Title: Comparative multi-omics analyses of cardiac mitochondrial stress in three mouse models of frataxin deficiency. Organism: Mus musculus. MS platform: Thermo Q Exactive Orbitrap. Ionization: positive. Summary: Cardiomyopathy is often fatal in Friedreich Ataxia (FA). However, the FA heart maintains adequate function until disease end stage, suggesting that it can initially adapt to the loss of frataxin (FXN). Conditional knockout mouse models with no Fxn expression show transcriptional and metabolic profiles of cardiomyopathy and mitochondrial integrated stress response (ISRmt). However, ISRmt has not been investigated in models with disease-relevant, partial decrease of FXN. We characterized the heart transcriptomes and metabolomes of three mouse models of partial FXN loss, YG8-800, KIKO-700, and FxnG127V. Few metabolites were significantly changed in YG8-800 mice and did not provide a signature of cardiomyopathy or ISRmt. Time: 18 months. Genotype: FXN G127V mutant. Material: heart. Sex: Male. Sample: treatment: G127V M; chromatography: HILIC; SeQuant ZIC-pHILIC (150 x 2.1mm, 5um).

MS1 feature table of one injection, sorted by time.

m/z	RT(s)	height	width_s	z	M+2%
594.308	116	4.8e4	8	-	-
409.281	116	4.4e4	11	-	-
301.216	116	3.4e4	5	-	-
544.406	116	3.4e4	6	-	-
368.264	116	3.2e4	6	-	-
386.254	116	3.2e4	11	-	-
311.126	117	3.2e5	14	1	-
387.193	117	1.2e5	13	-	-
404.220	117	4.5e4	14	-	-
584.397	117	4.4e4	8	-	-
357.278	117	4.1e4	5	-	-
589.353	117	3.7e4	5	-	-
456.317	117	2.7e4	9	-	-
287.149	118	5.5e4	13	-	-
509.312	118	3.5e4	10	-	-
472.349	118	3.1e4	10	-	-
382.280	120	3.3e5	13	1	13
470.369	120	2.8e5	15	1	-
738.448	120	1.7e5	17	2	-
404.207	120	1.4e5	14	-	-
387.180	120	1.1e5	14	1	-
463.267	120	9.4e4	16	-	-
366.285	120	8.0e4	15	-	-
486.364	120	6.6e4	15	-	-
291.216	120	6.1e4	14	-	-
387.235	120	5.5e4	17	-	-
293.196	120	4.4e4	10	-	-
195.138	120	4.2e4	13	-	-
354.249	120	3.3e4	5	-	-
308.243	121	1.3e5	13	-	-
306.264	121	9.4e4	15	-	-
396.104	121	7.4e4	16	-	-
428.322	121	7.2e4	14	-	-
352.269	121	6.6e4	10	-	-
426.315	121	6.6e4	14	-	-
445.233	121	5.7e4	11	-	-
782.977	121	5.4e4	14	-	-
369.085	121	4.4e4	14	-	-
388.197	121	2.8e4	10	-	-
487.299	122	6.4e4	20	2	-
868.511	122	5.9e4	15	-	-
458.332	122	4.7e4	13	-	-
527.661	122	3.9e4	14	-	-
328.158	122	2.9e4	5	-	-
170.129	122	2.8e4	6	-	-
308.207	122	2.4e4	8	-	-
324.238	123	2.8e5	11	1	-
716.435	123	2.2e5	17	2	-
629.386	123	1.3e5	17	-	-
233.175	123	1.3e5	14	-	-
760.461	123	9.4e4	18	2	-
329.193	123	7.0e4	11	-	-
414.306	123	4.9e4	14	-	-
340.233	123	4.4e4	11	-	-
384.321	123	4.0e4	9	-	-
258.155	123	3.6e4	6	-	-
288.253	123	3.5e4	9	-	-
804.488	123	3.5e4	10	-	-
230.175	123	3.1e4	14	-	-
445.289	123	3.0e4	5	-	-
302.196	123	2.8e4	8	-	-
912.537	123	2.5e4	6	-	-
399.246	125	3.2e5	17	1	-
694.422	125	3.1e5	17	2	-
443.273	125	1.9e5	15	2	-
824.485	125	1.2e5	18	1	-
490.322	125	1.2e5	11	-	-
228.196	125	9.2e4	13	-	-
534.349	125	9.2e4	11	-	-
405.225	125	8.5e4	14	-	-
739.452	125	5.8e4	17	-	-
578.375	125	5.7e4	14	-	-
466.175	125	5.6e4	14	-	-
266.160	125	5.3e4	8	-	-
557.012	125	4.4e4	11	-	-
294.191	125	4.4e4	6	-	-
323.206	125	3.8e4	5	-	-
444.319	125	3.5e4	6	-	-
421.259	126	3.0e5	15	2	-
465.286	126	1.2e5	17	2	-
446.296	126	1.1e5	13	-	-
740.464	126	9.3e4	15	1	-
266.196	126	8.7e4	10	-	-
416.249	126	8.2e4	9	-	-
294.227	126	7.6e4	15	-	-
400.290	126	7.3e4	13	-	-
370.280	126	6.8e4	14	-	-
249.133	126	6.6e4	8	-	-
347.183	126	6.4e4	9	-	-
235.154	126	6.1e4	14	-	-
271.152	126	5.3e4	8	-	-
784.490	126	5.0e4	14	-	-
423.275	126	4.5e4	18	-	-
240.181	126	4.2e4	10	-	-
316.212	126	3.2e4	10	-	-
261.133	126	3.0e4	9	-	-
540.331	127	3.3e5	22	1	-
217.107	127	2.7e5	10	-	-
780.459	127	2.4e5	15	1	27
264.181	127	2.4e5	9	-	-
